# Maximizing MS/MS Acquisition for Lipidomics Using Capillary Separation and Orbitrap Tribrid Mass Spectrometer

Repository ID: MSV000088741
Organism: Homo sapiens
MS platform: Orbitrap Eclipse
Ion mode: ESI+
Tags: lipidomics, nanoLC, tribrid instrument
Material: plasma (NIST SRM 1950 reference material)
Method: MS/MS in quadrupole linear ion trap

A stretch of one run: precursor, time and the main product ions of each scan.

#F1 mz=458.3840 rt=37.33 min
s (over 20%)	88.025,127.086,180.944,199.063,203.167,308.300
m (5 to 20%)	56.942,70.980,73.979,82.934,109.100,111.085,121.104,153.047,157.087,161.113,184.996,194.028,204.095,216.990,358.394,376.989,384.846,387.295,440.894,453.054
w (up to 5%)	311.100,334.707

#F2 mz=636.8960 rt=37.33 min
s (over 20%)	265.200,337.240,357.839,385.689,387.672,401.412,402.089,415.652,428.658,429.684,443.781,470.720,471.968,485.594,485.944,486.489,497.792,512.663,513.747,514.089,528.989,539.829,555.636,555.996,602.532,603.025,619.524,622.187

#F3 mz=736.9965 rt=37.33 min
s (over 20%)	372.791,384.432,384.834,399.755,426.926,427.449,440.850,498.095,510.883,511.189,514.871,524.386,538.061,552.739,577.742,616.829,619.485,619.812,658.927
m (5 to 20%)	183.914,356.743,393.995,423.732,437.463,486.708,511.653,584.805,684.261

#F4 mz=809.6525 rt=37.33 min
s (over 20%)	184.013,626.601
m (5 to 20%)	147.034,185.036,604.650,750.557
w (up to 5%)	125.002,186.031,625.592

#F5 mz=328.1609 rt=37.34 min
s (over 20%)	221.041,225.054,239.064
m (5 to 20%)	56.999,73.038,85.077,90.969,99.050,109.094,110.976,149.028,238.141,252.090
w (up to 5%)	66.973,69.096,74.051,83.081,96.968,102.110,136.934,152.024,154.108,226.976,230.032,233.097,233.982,251.058,309.980

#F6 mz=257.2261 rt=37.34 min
s (over 20%)	54.921,56.990,69.099,71.091,81.076,83.028,94.943,108.103,109.081,120.951,133.034,142.080,155.032,159.182,183.074,197.037,201.020,211.049
m (5 to 20%)	85.110,89.053,141.025,143.054,145.091,147.095,173.102,175.100,185.024,228.911

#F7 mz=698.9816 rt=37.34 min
s (over 20%)	149.088,166.983,221.097,222.097,225.059,225.998,227.001,238.960,240.014,295.164,296.068,299.016,300.110,369.068,369.942,556.849,635.014
m (5 to 20%)	149.990,168.121,294.842,313.130,313.859,370.338,403.781,514.924,532.702,533.077,672.540

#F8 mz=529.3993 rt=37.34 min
s (over 20%)	102.105,104.122,184.044
m (5 to 20%)	86.053,511.404
w (up to 5%)	101.094,109.084,133.109,201.134,203.134,206.945,226.995,228.980,230.941,257.961,271.207,306.958,322.104,330.091,375.295,389.457,391.401,411.068,458.289,459.193,470.321,476.283,493.565

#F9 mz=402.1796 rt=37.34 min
s (over 20%)	99.047,100.037,225.060,225.976,240.010,296.049
m (5 to 20%)	72.993,148.950,149.938,166.952,171.147,185.015,221.080,222.113,228.068,239.080,295.120,299.820,300.214,314.070
w (up to 5%)	56.986,156.973,168.086,227.053,270.210,282.143,299.048,313.258

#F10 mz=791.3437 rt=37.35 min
s (over 20%)	184.060,775.253
m (5 to 20%)	265.219,315.049,493.474,576.679,587.567,608.759,651.345,733.479
w (up to 5%)	68.973,82.953,164.914,169.981,184.859,186.089,387.319,491.289,521.583,522.301,574.414,577.631,603.506,604.624,609.589,625.487,651.762,774.319

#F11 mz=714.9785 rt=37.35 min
s (over 20%)	355.792,383.772,399.737,424.746,425.768,440.725,466.871,467.884,482.841,510.005,513.859,541.929,563.887,577.988,590.926,605.044
m (5 to 20%)	354.674,397.746,398.985,493.950,494.806,514.855,520.805,525.933,535.800,541.091,548.950,562.966

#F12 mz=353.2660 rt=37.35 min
s (over 20%)	56.927,70.953,81.094,85.033,94.906,97.047,99.017,100.061,111.079,123.056,148.986,233.045,264.876
m (5 to 20%)	54.904,102.118,109.040,120.935,135.121,137.111,139.159,152.930,177.132,185.171,231.179,241.252,268.927,297.103,335.071

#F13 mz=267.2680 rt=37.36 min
s (over 20%)	56.944,68.999,249.125
m (5 to 20%)	54.896,71.008,81.047,83.025,95.063,97.068,98.986,100.867,111.112,119.036,121.133,123.093,133.088,135.057,137.051,147.084,149.149,151.014,153.038,163.079,165.107,193.187,211.047,221.173,225.089

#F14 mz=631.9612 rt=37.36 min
s (over 20%)	264.202,265.217,353.723,354.715,381.472,381.862,423.818,439.785,480.974,508.050,523.036,550.087,613.675
m (5 to 20%)	81.059,253.319,262.189,355.794,369.653,397.899,424.756,438.718,466.338,466.958,508.815,522.528,549.714,581.853,614.104

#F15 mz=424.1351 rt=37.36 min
s (over 20%)	99.057,353.895
m (5 to 20%)	56.957,89.001,100.989,133.100,239.156,381.991,407.257
w (up to 5%)	69.044,84.938,88.023,140.094,141.983,156.979,169.109,177.104,265.132,282.800,311.176,329.270,351.765,354.427,355.834,367.771,371.147,395.964,406.203

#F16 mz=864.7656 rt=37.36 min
s (over 20%)	95.059,184.115,565.480,577.555,591.600
m (5 to 20%)	85.086,86.018,108.974,123.144,146.945,207.203,211.167,217.275,235.118,239.040,270.934,313.283,445.220,490.259,549.328,563.443,565.900,578.082,589.412,605.506,620.907,738.426,846.880

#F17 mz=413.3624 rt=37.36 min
s (over 20%)	57.006,70.964,102.079,111.048,129.026,133.084,188.944,300.908,301.227,357.892
m (5 to 20%)	82.906,86.940,100.907,109.088,121.063,125.110,146.945,151.125,165.059,170.915,202.036,203.050,209.987,213.139,255.126,277.129,292.889,371.276

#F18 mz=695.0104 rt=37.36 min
s (over 20%)	148.951,166.983,221.037,224.976,239.030,295.109,298.948,369.117
m (5 to 20%)	72.952,226.873,281.065,313.175,355.039,429.877,471.807,513.919,528.838,555.919
w (up to 5%)	91.082,227.267,312.758,358.791,388.021,489.925,527.783,556.269,634.131,634.443

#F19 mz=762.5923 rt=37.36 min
s (over 20%)	184.061,185.032
m (5 to 20%)	186.043,762.595
w (up to 5%)	100.012,579.607

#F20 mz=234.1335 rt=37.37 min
s (over 20%)	111.046,155.004,173.021,217.077
m (5 to 20%)	44.931,54.926,56.972,82.927,88.984,92.976,99.014,101.044,129.020,147.039,199.093,206.138,216.119
w (up to 5%)	42.947,58.930,69.970,71.045,84.966,96.917,132.118,146.022,164.067,178.051,204.178

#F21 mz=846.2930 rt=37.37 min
s (over 20%)	149.050,183.877,221.108,224.933,239.004,295.119,299.009,663.613
m (5 to 20%)	73.065,104.016,166.961,226.856,281.134,312.888,313.251,328.312,354.928,369.110,443.029,446.745,473.252,477.281,504.393,589.118,603.156,629.980,656.142,787.024

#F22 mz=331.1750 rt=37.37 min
s (over 20%)	98.953
m (5 to 20%)	54.901,57.017,69.069,72.959,80.995,85.084,91.003,108.029,149.095,228.962,271.302,313.308
w (up to 5%)	83.063,86.984,92.067,100.022,100.959,106.984,108.995,123.040,132.935,134.989,149.982,161.000,163.101,195.075,257.244

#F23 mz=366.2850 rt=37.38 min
s (over 20%)	56.890,58.889,71.036,80.966,83.097,84.972,88.048,89.069,95.038,99.063,100.021,109.091,111.058,115.144,135.082,137.144,138.998,152.924,157.058,159.022,163.082,166.953,169.906,193.056,306.077,331.104,348.204,349.100

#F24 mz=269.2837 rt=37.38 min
s (over 20%)	54.901,99.076
m (5 to 20%)	56.943,68.986,97.066,213.134
w (up to 5%)	67.014,79.104,85.112,93.019,95.128,107.077,109.080,121.051,124.967,131.009,135.069,137.140,147.104,149.168,153.085,169.070,171.026,173.024,195.036,205.146,209.048,251.116

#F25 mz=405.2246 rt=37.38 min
s (over 20%)	56.971,70.950,72.949,85.107,102.032,123.137,143.017,148.956,150.834,166.953,170.934,223.047,224.103,226.192,227.061,228.132,239.183,240.011,241.118,241.987,296.045,296.982,298.254,300.243,301.000,302.002,363.187,387.136

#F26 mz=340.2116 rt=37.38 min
s (over 20%)	56.963,68.985,81.027,83.033,85.058,100.080,111.088,149.028,164.966,182.050,192.888,210.091,213.227,221.126,227.284,249.144,267.240,277.088,284.131
m (5 to 20%)	54.915,57.992,71.023,84.041,121.161,132.998,137.074,179.121,209.048

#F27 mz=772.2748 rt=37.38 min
s (over 20%)	314.330,315.348,467.892,509.910,592.583,715.050,716.568
m (5 to 20%)	146.934,184.032,384.053,425.732,440.778,482.864,513.755,541.764,542.133,563.907,570.594,577.974,590.835,604.864,605.230
w (up to 5%)	224.974,382.846,466.959,509.063,525.775,540.689

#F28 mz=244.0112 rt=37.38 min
s (over 20%)	54.893,72.982,83.066
m (5 to 20%)	57.064,121.090,159.897,187.973,216.120,226.167
w (up to 5%)	68.940,81.020,84.930,97.116,112.109,114.027,125.039,129.988,132.078,141.083,146.084,158.103,162.014,163.088,170.080,173.113,181.178,198.104,202.171

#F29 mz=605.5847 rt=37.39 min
s (over 20%)	299.224,346.336,570.680
m (5 to 20%)	66.946,71.059,81.079,97.003,109.112,135.123,225.116,264.281,265.154,587.549
w (up to 5%)	68.925,85.100,121.087,123.131,151.134,243.205,272.129,298.839,300.171,335.023,345.199,346.915,430.683,498.868,563.975

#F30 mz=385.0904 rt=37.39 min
s (over 20%)	221.069,224.966,239.110,299.018,356.814
m (5 to 20%)	91.081,98.996,123.071,148.904,166.959,226.973,295.126
w (up to 5%)	57.014,80.995,184.018,202.074,228.967,238.738,243.917,280.963,283.056,312.787,334.690,335.159,357.741,358.690,359.051,367.315

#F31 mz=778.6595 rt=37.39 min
s (over 20%)	142.159,184.096,243.065,255.061,271.053,491.222,654.608,719.102
m (5 to 20%)	146.831,238.953,252.935,386.759,387.332,389.226,403.417,429.699,470.936,491.570,507.226,507.660,512.875,513.802,544.684,545.788,581.755,582.193,595.494,743.620

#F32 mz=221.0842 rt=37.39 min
s (over 20%)	73.019,148.987
m (5 to 20%)	57.002,75.009,91.095,93.041,135.036,177.063,209.177
w (up to 5%)	55.002,68.995,74.021,83.032,92.034,95.058,107.086,109.067,121.080,123.088,125.076,137.068,139.073,162.998,167.013,181.112,195.246,205.198,208.848

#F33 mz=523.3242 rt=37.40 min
s (over 20%)	184.019,463.314,505.308
m (5 to 20%)	70.935,80.960,83.080,85.078,95.091,97.095,103.131,105.063,123.137,167.128,185.045,211.109,224.983,269.308,368.875,403.302,430.065,443.843,445.166,506.555
w (up to 5%)	148.888,151.074,168.087,234.803,301.246

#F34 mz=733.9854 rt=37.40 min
s (over 20%)	184.034,426.754,468.868,483.650,484.757,510.896,515.099,542.861,565.034,578.881,716.002
m (5 to 20%)	86.020,244.071,400.178,400.777,411.373,424.061,434.093,459.765,514.712,537.993,591.975,603.827,605.907,621.261,673.597,675.672,680.011

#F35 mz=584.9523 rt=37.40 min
s (over 20%)	356.800,384.710,426.810,468.886,510.953,553.036
m (5 to 20%)	399.989,440.855
w (up to 5%)	367.812,372.397,372.816,383.428,383.837,394.686,398.718,399.187,400.980,425.859,426.178,436.846,441.497,441.996,467.866,483.715,484.025,510.348,525.726,526.075

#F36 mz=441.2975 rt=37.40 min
s (over 20%)	58.934,98.998,100.128,353.029
m (5 to 20%)	69.037,101.030,117.039,159.152,175.109,200.058,202.139,203.037,221.098,242.065,342.393,352.147,356.789,382.170,389.078,424.388
w (up to 5%)	87.997,133.112,154.984,181.989,256.885,280.024,316.061,369.998

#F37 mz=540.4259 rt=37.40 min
s (over 20%)	340.273,540.426
m (5 to 20%)	89.068,95.041,101.987,114.022,123.100,203.029,222.963,301.199,302.224,487.495,505.365,506.851
w (up to 5%)	56.943,132.943,149.075,151.027,265.721,283.164,299.211,300.318,419.288,439.417,469.298,476.468,479.277,522.284

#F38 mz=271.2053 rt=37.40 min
s (over 20%)	55.081,57.010,69.014,71.055,84.967,95.108,97.046,99.012,109.016,123.071,130.124,135.171,142.091,146.984,154.940,159.025,169.019,171.079,197.039,211.149,229.086,253.199
m (5 to 20%)	83.051,107.126,148.989,173.035,189.106,201.087

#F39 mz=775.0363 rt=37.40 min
s (over 20%)	314.308,315.349,509.943
m (5 to 20%)	184.127,355.777,383.838,424.916,425.826,440.878,467.745,468.139,482.919,513.855,525.982,541.908,563.919,577.921,590.955,605.065,714.859,715.191
w (up to 5%)	222.037,239.161,382.880,398.691,494.778,540.952,584.021

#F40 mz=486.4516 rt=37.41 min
s (over 20%)	59.955,88.065,374.876,403.246
m (5 to 20%)	132.017,164.839,202.811,205.065,221.870,227.142,235.197,240.093,284.117,284.876,290.842,302.199,317.982,340.199,358.989,374.079,384.366,388.264,402.692,415.285,430.136,438.669,451.178,468.255

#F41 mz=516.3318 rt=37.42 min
s (over 20%)	102.027,118.971,355.309
m (5 to 20%)	74.077,85.032,88.121,90.078,123.095,134.977,327.259
w (up to 5%)	56.912,80.930,89.096,100.128,109.065,120.864,127.152,133.048,163.053,281.100,285.188,373.287,403.305,414.151,460.379,466.180,474.086,477.507

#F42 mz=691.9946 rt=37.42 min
s (over 20%)	381.659,423.841,507.905,522.994,549.996,632.134
m (5 to 20%)	353.800,354.823,369.867,382.665,383.112,397.697,428.231,438.697,466.030,466.814,481.007,481.869,494.863,496.000,508.914,512.762,522.026,537.006,539.981,550.828,554.818,581.956

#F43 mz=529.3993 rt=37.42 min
s (over 20%)	104.143,105.090,184.099,185.043,369.309,512.414
m (5 to 20%)	86.083,102.129,177.094,202.151,369.866,471.164,513.354
w (up to 5%)	81.092,103.108,109.053,127.090,145.170,258.006,285.268,317.191,340.908,381.232,398.136,412.158,453.509,495.427,512.056

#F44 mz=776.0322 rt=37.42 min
s (over 20%)	315.340,316.381,384.794,426.801,468.876,483.757,484.824,510.877,514.878,542.891,552.986,578.855,592.022,605.989,716.000
m (5 to 20%)	356.819,399.831,441.983,495.853,511.710,513.778,515.854,527.165,537.929,541.835,564.016,564.955,579.358

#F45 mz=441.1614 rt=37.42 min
s (over 20%)	99.082,352.086
m (5 to 20%)	159.018,181.047,315.150,370.899,381.290
w (up to 5%)	57.009,71.018,80.929,83.078,95.072,108.985,111.143,121.015,123.112,127.036,134.893,227.123,247.134,265.202,328.952,341.201,357.122,384.876,385.273,398.967,423.336

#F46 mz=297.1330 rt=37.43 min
s (over 20%)	54.974,57.046,73.018,225.000,226.104,227.017
m (5 to 20%)	69.018,70.971,75.065,81.054,83.100,85.084,91.005,92.068,93.037,95.041,97.034,107.093,109.019,111.090,121.095,132.993,181.129,209.054,229.000,237.219,280.965,283.096

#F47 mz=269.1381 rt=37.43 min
s (over 20%)	54.957,56.972,71.084,99.056,100.074,158.109,228.047
m (5 to 20%)	57.958,58.923,68.978,82.953,88.018,97.063,103.048,107.845,108.961,121.096,125.059,137.011,148.827,159.077,167.937,196.035,200.001,210.029,217.145,224.162,242.070

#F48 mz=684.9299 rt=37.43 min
s (over 20%)	225.120,355.019,356.016,359.100,359.925,428.953,429.280,430.093,518.790
m (5 to 20%)	73.025,91.106,167.057,221.064,222.075,239.026,240.051,285.187,285.968,299.158,299.915,340.958,341.957,384.657,411.286,476.821,510.966,552.975,621.015

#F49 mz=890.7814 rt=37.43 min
s (over 20%)	184.120,591.592,603.556,622.575
m (5 to 20%)	83.010,94.981,135.133,176.946,207.116,221.173,339.394,376.223,502.610,525.881,548.632,575.549,577.588,589.338,592.804,647.426,746.585,771.079,805.651,832.548
w (up to 5%)	604.389,651.560,667.754,819.806

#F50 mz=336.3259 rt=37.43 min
s (over 20%)	56.962,66.946,68.966,71.009,81.001,83.069,88.992,95.090,97.100,102.029,121.139,137.168,147.178,149.017,149.972,301.112,319.284
m (5 to 20%)	57.909,92.927,101.002,123.004,133.160,150.999,171.112,215.928,221.188,224.041,238.107

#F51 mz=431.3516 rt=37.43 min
s (over 20%)	70.955,73.023,91.033,148.982,166.972,344.978,360.082,360.970
m (5 to 20%)	56.890,82.980,85.110,109.137,119.118,123.021,135.082,139.139,150.941,165.085,165.877,176.969,189.094,193.076,202.134,342.773,358.790,375.188,385.220,403.776
